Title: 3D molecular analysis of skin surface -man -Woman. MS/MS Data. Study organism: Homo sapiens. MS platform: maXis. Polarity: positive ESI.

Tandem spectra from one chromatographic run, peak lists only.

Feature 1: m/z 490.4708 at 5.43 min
112.9527;12
128.9505;11
249.1442;12
249.1779;12
253.1541;12
263.1962;100
264.1969;13
264.2290;14
265.1742;7
265.1997;16
269.9583;9
286.9552;9
295.2002;13
300.9401;7
305.0684;17
307.1396;11
361.2006;8
381.2632;13
407.1701;12
408.2548;9
426.2498;11
430.2271;14
441.9184;15
444.1338;13
451.3032;10
457.3378;9
466.1879;9
488.3893;12

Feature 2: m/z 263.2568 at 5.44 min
97.9904;60
114.9173;24
123.1189;44
129.9898;46
143.9904;31
157.9031;43
176.1137;42
187.1411;34
196.9311;15
198.9493;63
201.0314;47
221.0623;33
223.1260;23
223.1646;52
224.0244;18
227.1472;11
229.1156;41
229.1939;44
255.1432;44
261.1292;100
261.1810;61

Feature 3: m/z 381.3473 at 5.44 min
119.0902;79
120.9298;62
140.0732;92
153.0605;64
154.0936;100
236.0794;60
239.1402;41
249.1408;68
278.9902;70
329.0345;38
334.1611;59
337.9543;73
340.9897;56
370.9462;43
375.1926;37

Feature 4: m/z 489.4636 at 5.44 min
220.9380;13
243.0264;17
249.1484;16
260.1732;16
263.0212;20
263.2005;100
264.2025;23
265.1389;17
265.2005;19
275.1518;8
300.9198;11
321.0463;13
346.1230;17
364.1300;15
407.2309;21
423.1097;3
427.0066;16
430.8594;10
446.9019;17
469.2307;18
473.1911;27

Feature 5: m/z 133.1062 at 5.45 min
90.9446;64
92.0463;78
105.9513;64
106.0619;76
113.9606;74
114.0997;81
115.0859;100
116.0505;79
117.0407;47
117.0558;66
118.0546;79
121.0896;66
131.0582;60

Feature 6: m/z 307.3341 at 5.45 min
128.1476;9
157.0842;15
172.0944;13
191.0453;10
234.9771;14
249.1451;100
266.8685;12
268.0953;5
270.7209;6
273.7246;11
286.1035;12
290.8786;11
305.1300;16
305.1557;15

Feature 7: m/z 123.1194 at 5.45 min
80.9529;78
93.0400;77
103.9497;48
106.0621;80
107.0745;77
108.0754;100
121.0843;86

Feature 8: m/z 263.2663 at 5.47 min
124.1188;58
221.1096;63
261.1276;100

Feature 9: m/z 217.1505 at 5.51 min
103.0530;100
175.1145;68
200.1496;80
215.0892;86

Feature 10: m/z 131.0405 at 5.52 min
106.0681;90
113.9612;100
117.0462;82
118.0504;75
129.0502;72

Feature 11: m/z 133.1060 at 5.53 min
106.0639;92
113.9605;100
113.9807;98
115.0879;94
118.0502;96
118.0697;84
119.0532;74
131.1606;69

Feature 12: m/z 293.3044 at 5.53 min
140.1112;67
147.1301;67
148.0776;66
157.0791;63
160.1283;62
160.8948;24
161.0578;75
179.0673;77
204.0810;51
212.9816;35
227.9574;38
243.0728;53
247.2034;47
250.1485;99
254.0478;66
258.1168;65
273.2079;43
274.2184;61
275.0856;86
291.1160;33
291.1921;100

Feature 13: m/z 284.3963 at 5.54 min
139.1445;69
172.9227;100
205.1882;69
220.9409;49
241.1540;100
242.1591;84
243.1255;82
264.8538;63
265.2522;59
269.8572;96

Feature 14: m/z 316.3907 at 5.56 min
135.0051;88
222.9475;84
241.1471;100
249.1404;57
249.9198;75
265.2553;88
266.1310;95
276.2054;39
314.2166;95

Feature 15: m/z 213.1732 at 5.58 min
126.9814;54
131.9298;31
137.1289;71
145.0428;54
153.0876;64
171.0963;100
173.0380;53
177.1265;68
183.0915;63
184.8835;25
193.1301;88
193.9965;61
195.1038;88
202.1530;34

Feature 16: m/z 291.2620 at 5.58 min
128.1206;20
135.0955;9
137.9666;53
147.0361;29
158.1194;45
160.1354;97
161.0591;75
161.1373;49
179.0675;50
184.2050;41
211.9812;35
243.0141;29
249.1402;24
250.1530;37
272.1108;48
273.2165;79
289.1302;100
289.1913;38
289.2251;46

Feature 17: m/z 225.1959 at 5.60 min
101.9511;64
105.0685;49
107.0787;47
125.0628;57
128.9576;42
135.1140;62
135.1326;59
139.0749;69
149.1332;99
151.1100;67
153.1273;98
154.0518;76
155.0709;49
159.1107;58
161.9644;45
177.1280;100
177.1795;40
182.9785;62
184.1079;45
185.1055;56
186.9832;51
195.1347;93
198.1197;48
199.9273;52
200.9752;65
209.1030;50
209.1577;71
212.1290;41

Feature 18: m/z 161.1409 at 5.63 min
97.9667;88
106.0660;87
130.9671;85
131.0605;100
141.9623;78
146.0805;73

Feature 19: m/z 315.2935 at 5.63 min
196.0358;65
209.9610;46
233.0778;46
248.9773;62
249.1500;65
256.9324;54
274.1296;65
289.8750;81
289.9258;38
290.9023;25
298.2956;59
305.7572;51
313.1703;100
313.2019;59
313.2653;56

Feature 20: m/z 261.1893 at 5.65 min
124.9581;31
135.0746;30
192.0034;45
202.9061;44
205.0743;11
205.9928;35
220.0103;23
239.0047;53
259.0415;29
259.0864;69
259.1068;46
259.1678;100

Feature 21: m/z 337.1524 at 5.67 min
137.1289;100
179.1021;45
214.0167;58
236.9301;58
252.8887;67
256.0053;76
257.0952;76
258.9489;85
266.9922;67
294.2342;49
295.1358;100
317.2220;85

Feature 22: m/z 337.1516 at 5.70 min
147.1181;75
172.0292;100
199.9609;78
219.1760;53
272.8793;45
284.9672;78
299.0693;69
303.0735;76
309.0993;24
315.9510;65
317.1826;67
321.9489;78
335.1433;78
335.1767;51
335.2227;82

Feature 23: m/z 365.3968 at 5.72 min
129.0500;57
179.0619;83
222.1402;50
264.1774;100
298.9555;66
303.0044;67
341.2245;66
349.1387;59
363.1584;36
363.2115;52

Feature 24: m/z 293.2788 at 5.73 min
102.0917;100
115.9583;73
142.1234;81
158.1131;53
160.1313;69
160.1555;73
208.1026;92
211.0752;47
219.0904;22
224.9394;62
249.9198;81
250.1492;75
251.9496;53
271.9956;55
273.2144;58
291.1950;87

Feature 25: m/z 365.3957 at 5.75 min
226.9432;41
247.8858;97
266.9301;78
282.0324;80
302.0562;58
317.0090;100
331.9170;32
338.9571;71
342.2397;56
344.9024;85
345.0539;76
348.1394;56
362.9234;64
363.2229;66

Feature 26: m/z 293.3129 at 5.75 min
142.1198;84
157.1090;54
160.1363;100
189.0402;35
226.9552;32
232.2097;30
235.1233;56
250.9716;58
251.8833;51
255.1590;77
255.2607;58
273.2193;57
273.3164;18
291.0141;54
291.1567;67
291.1968;90

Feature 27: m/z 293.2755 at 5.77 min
95.0815;9
132.0897;12
133.0633;20
140.1037;13
150.8115;19
157.0833;80
158.9674;22
160.1303;100
161.1321;29
162.1439;22
162.2073;16
170.1994;11
179.2137;16
180.9465;23
188.9444;11
208.9128;14
237.1906;18
249.2661;10
249.9828;11
254.9524;12
260.9471;12
273.1618;13
273.2079;11
273.2309;12
274.2151;15
279.1462;13
284.0072;15
291.1917;19

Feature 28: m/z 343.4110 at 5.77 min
195.1480;18
212.1606;16
256.9291;22
259.9806;27
266.9041;11
271.1629;13
274.9173;17
282.0190;8
282.2820;100
283.2834;20
284.2956;10
309.0361;20
326.3079;17
327.1891;16
327.3222;14
341.2614;21

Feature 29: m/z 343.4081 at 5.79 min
101.9529;32
147.0069;23
193.0827;10
252.0820;35
258.0654;34
279.2856;30
282.2769;100
283.2913;36
286.0997;11
301.1126;23
301.1456;25
303.6729;9
305.1622;24
325.3236;28
326.2932;57
326.3164;29

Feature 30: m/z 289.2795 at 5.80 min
102.0896;55
116.1018;25
121.1026;64
135.0212;43
137.1356;38
144.1000;51
160.1334;55
172.1751;52
189.1221;41
202.9001;42
205.1680;40
206.9646;62
209.0852;42
209.1687;47
219.1754;33
220.9318;46
243.0136;46
245.1585;49
247.2063;38
248.8577;21
249.1449;100
252.0947;57
268.9589;44
273.2471;22
287.0664;40

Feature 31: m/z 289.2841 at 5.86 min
95.0505;39
95.0796;34
137.1312;45
140.1086;37
142.1247;31
144.1003;37
156.9570;42
160.1313;100
174.1075;41
192.1387;28
197.0875;52
213.1851;32
219.1741;39
219.8954;35
220.9396;36
221.0328;37
225.9554;30
227.0303;37
231.1802;44
232.1766;41
245.1870;39
247.1974;37
248.9052;44
249.1432;41
256.9772;31
269.1983;37
271.2047;33
273.2178;84

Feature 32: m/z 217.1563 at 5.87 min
157.0867;100
174.1653;88
215.0483;41
215.0863;31
215.1505;63
215.2526;24

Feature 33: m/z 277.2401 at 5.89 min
99.9858;53
146.9395;36
192.9973;70
194.0435;98
195.9133;60
217.0076;100
217.0926;77
220.9085;92
221.1214;70
235.1418;81
261.1562;62
275.0231;74
275.1023;62
275.1617;15
275.1881;55

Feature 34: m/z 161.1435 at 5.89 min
113.9595;100
145.0620;72
146.0856;87

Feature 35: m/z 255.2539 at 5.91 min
95.0855;40
159.1357;30
161.1273;28
171.0911;24
189.1663;38
195.1400;27
208.9332;20
214.1303;18
215.1399;62
221.2104;18
232.9990;39
237.1823;100
238.1844;35

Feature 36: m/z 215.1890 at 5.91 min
196.9731;78
213.0748;75
213.1561;100

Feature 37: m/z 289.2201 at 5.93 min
135.0077;32
139.1118;22
147.0965;25
151.9868;25
154.1036;28
156.1008;32
171.1119;23
177.0259;27
178.0306;26
204.1495;30
214.1361;22
227.1774;22
229.1338;23
233.0907;100
234.0948;22
245.1918;23
247.2038;22
249.1125;23
249.1451;53
257.1910;21
260.0386;28
271.1665;29
271.2025;24
272.2082;39
273.2195;55
287.0486;22
287.0687;23
287.1989;31

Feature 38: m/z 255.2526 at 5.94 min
105.0012;40
111.1123;80
127.0756;38
149.1304;12
157.1242;43
173.1506;44
178.0598;41
186.9208;31
201.1670;35
215.1039;40
215.1398;100
216.1438;33
231.1622;21
237.1887;82
239.1649;40
247.0818;5

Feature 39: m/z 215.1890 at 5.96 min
156.0658;91
176.9728;66
187.8085;66
213.1404;100

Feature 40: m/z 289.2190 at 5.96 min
106.0742;60
122.1054;53
125.0960;32
131.0878;66
132.0806;47
133.0932;58
157.0866;45
161.1296;45
172.1231;41
190.9517;41
203.1414;45
222.0543;14
229.1637;37
229.1934;35
232.1764;41
233.0923;81
234.1025;28
240.0548;60
247.1722;60
248.1680;50
249.1405;47
269.1942;30
269.2530;15
271.2023;100
273.2178;52
287.2007;36
289.2226;50

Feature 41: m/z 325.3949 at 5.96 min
97.0825;35
98.1007;53
107.9658;68
111.1143;47
140.1156;46
233.0352;73
253.2240;51
257.0727;41
260.9568;42
266.9335;22
267.0798;48
267.1806;66
267.2619;100
268.9494;16
280.9442;28
281.2912;38
282.1829;41
282.3166;44
284.2957;51
285.1384;52
285.1821;49
285.2848;70
296.0079;43
302.8799;22
304.3047;82
310.2511;51
323.2030;56

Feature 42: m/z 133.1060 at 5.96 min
98.1007;38
113.9637;47
118.0524;100

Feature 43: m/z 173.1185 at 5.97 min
131.0126;68
132.0009;61
135.9640;68
153.9528;60
157.0093;83
158.1007;57
160.0706;100

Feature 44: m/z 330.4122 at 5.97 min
95.0873;33
130.9807;20
185.0755;20
208.8899;23
235.1722;28
288.0621;17
289.1526;100
289.3569;7
313.0364;14
313.2829;20
328.1904;15

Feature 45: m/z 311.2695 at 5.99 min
91.0508;73
147.9808;96
157.1638;71
188.9827;71
198.9491;80
221.0325;57
223.0515;69
229.8418;84
241.0545;84
249.1593;80
251.0666;92
253.1922;69
267.0374;65
288.2004;43
289.1808;84
292.1692;65
292.8975;92
309.1410;100

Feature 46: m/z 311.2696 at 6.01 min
111.0094;50
182.1020;37
224.0422;38
241.0453;30
249.0589;46
249.1541;72
250.1654;23
251.0662;50
255.8619;36
258.8590;51
265.0773;100
272.1599;48
274.9042;57
277.1752;46
279.8448;24
309.1411;14
309.1831;77
309.3336;60
309.7221;20

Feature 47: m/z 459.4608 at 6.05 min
166.9907;85
174.0754;91
184.8859;74
208.0997;70
211.1098;100
224.1760;62
242.2792;68
256.9640;75
257.1873;89
275.1613;74
277.6953;64
311.1837;85
325.1515;68
332.9398;77
343.1198;72
361.3103;83
362.9081;64
366.8720;66
372.1154;28
375.1921;68
389.9719;59
394.9698;75
411.2513;59
413.6879;43
415.6813;25
420.5062;81
427.3227;85
439.9591;77

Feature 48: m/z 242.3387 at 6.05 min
102.9195;90
185.1051;73
197.1124;73
197.9652;69
204.1776;100
213.1353;67
223.2000;78
240.1532;61

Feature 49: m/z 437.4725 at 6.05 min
128.9460;33
133.0977;100
133.1459;9
170.0176;33
173.1293;17
192.0198;35
195.0312;39
241.1749;48
262.2212;40
265.2131;37
278.2824;16
278.8735;35
320.2193;31
327.9055;24
367.1617;27
368.2987;38
371.1718;44
372.0655;32
386.3030;36
402.3414;64
403.3212;12
405.4297;21
417.2567;27
419.3621;50
420.3471;71
421.3390;27

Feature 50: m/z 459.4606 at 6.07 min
121.0633;70
173.0850;80
174.0811;67
263.9447;77
293.1837;75
365.9164;45
369.7897;13
369.8662;52
370.0537;23
376.9789;93
398.6799;98
400.0517;52
401.8963;48
419.1287;58
419.8377;53
435.1442;52
439.8384;15
457.1341;65
457.2234;100
457.2703;20

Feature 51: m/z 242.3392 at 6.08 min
101.9470;59
197.1181;70
202.0030;61
238.1012;100
